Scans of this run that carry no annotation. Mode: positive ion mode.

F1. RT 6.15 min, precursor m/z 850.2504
Ion m/z      rel. int.
=========================
371.100      100
355.069      91
850.246      86
445.119      76
429.087      58
815.211      55
281.050      36
341.017      33
503.106      28
297.082      19
519.138      18
223.063      17
266.999      16
577.124      14
415.035      9
221.084      7
593.154      5
463.129      5

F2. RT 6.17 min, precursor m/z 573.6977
Ion m/z      rel. int.
=========================
573.701      100
279.157      15
149.025      5
207.176      5
125.110      2
205.096      1
208.193      1
538.465      1

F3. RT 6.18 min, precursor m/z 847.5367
Ion m/z      rel. int.
=========================
812.210      100
579.534      75
700.477      51
430.090      40
579.560      35
701.480      34
796.196      27
355.075      24
517.257      22
847.549      19
805.533      18
341.012      12
128.066      11
847.527      9
579.502      8

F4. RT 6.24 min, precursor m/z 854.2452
Ion m/z      rel. int.
=========================
854.248      100
819.211      15
357.068      13
373.100      10
355.070      7
447.118      6
356.070      6
371.102      5
372.102      5
431.087      5
358.068      5
374.100      4
359.067      4
343.016      3
375.098      3
448.118      3
449.116      3
283.049      3

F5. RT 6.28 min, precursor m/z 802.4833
Ion m/z      rel. int.
=========================
802.491      100
715.453      43
532.233      16
445.201      13
223.969      3
717.581      2
483.358      2
579.528      2
463.223      2
749.478      1
227.130      1
607.437      1
455.327      1
415.249      1
767.241      1
742.616      1
59.064       1
399.238      1

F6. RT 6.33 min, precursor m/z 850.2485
Ion m/z      rel. int.
=========================
850.248      100
355.069      33
371.100      21
445.117      15
429.088      13
815.212      11
281.050      8
341.018      7
503.107      5
519.139      5
790.494      3
577.125      3
297.082      3
266.999      2
223.063      2
593.155      2
221.084      1
415.032      1

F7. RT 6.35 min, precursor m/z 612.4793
Ion m/z      rel. int.
=========================
612.481      100
539.394      53
269.100      34
251.092      18
477.391      14
500.239      9
223.095      9
521.385      9
556.301      8
549.461      6
577.453      5
225.112      5
281.053      5
287.112      4
556.422      4
355.073      3
167.034      3
207.096      3

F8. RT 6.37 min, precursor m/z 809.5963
Ion m/z      rel. int.
=========================
809.596      100
722.480      32
739.599      5
721.493      4
724.610      3
579.549      3
637.100      3
779.554      3
740.548      3
737.087      3
579.510      3
739.562      3
452.206      2
779.492      2
722.534      2
475.001      2
531.405      2
477.043      2

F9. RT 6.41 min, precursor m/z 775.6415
Ion m/z      rel. int.
=========================
717.589      100
775.642      18
184.073      17

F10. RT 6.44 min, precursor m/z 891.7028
Ion m/z      rel. int.
=========================
891.695      100
717.584      86
184.073      16
739.582      1
699.577      1

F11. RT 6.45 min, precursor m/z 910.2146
Ion m/z      rel. int.
=========================
910.216      100
875.174      15
653.117      14
355.068      12
371.099      10
579.100      9
429.087      8
637.091      6
489.047      6
505.084      6
341.017      6
475.002      5
415.032      5
445.121      5
281.047      4
400.983      4
727.134      3
503.116      3

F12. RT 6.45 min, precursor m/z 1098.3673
Ion m/z      rel. int.
=========================
1098.360     100
739.572      89
740.577      41
680.502      14
681.488      7
556.508      2
741.573      2
556.492      2
557.512      1
1094.823     1
1094.889     1
801.353      1

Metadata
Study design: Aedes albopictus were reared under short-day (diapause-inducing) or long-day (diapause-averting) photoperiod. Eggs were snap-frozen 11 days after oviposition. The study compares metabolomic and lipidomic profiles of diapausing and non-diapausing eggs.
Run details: method: QTOF positive mode; run type: standard; material: lipid standards
Project: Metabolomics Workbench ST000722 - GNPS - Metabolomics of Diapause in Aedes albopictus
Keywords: Metabolomics Workbench, ST000722, MS analysis
Repository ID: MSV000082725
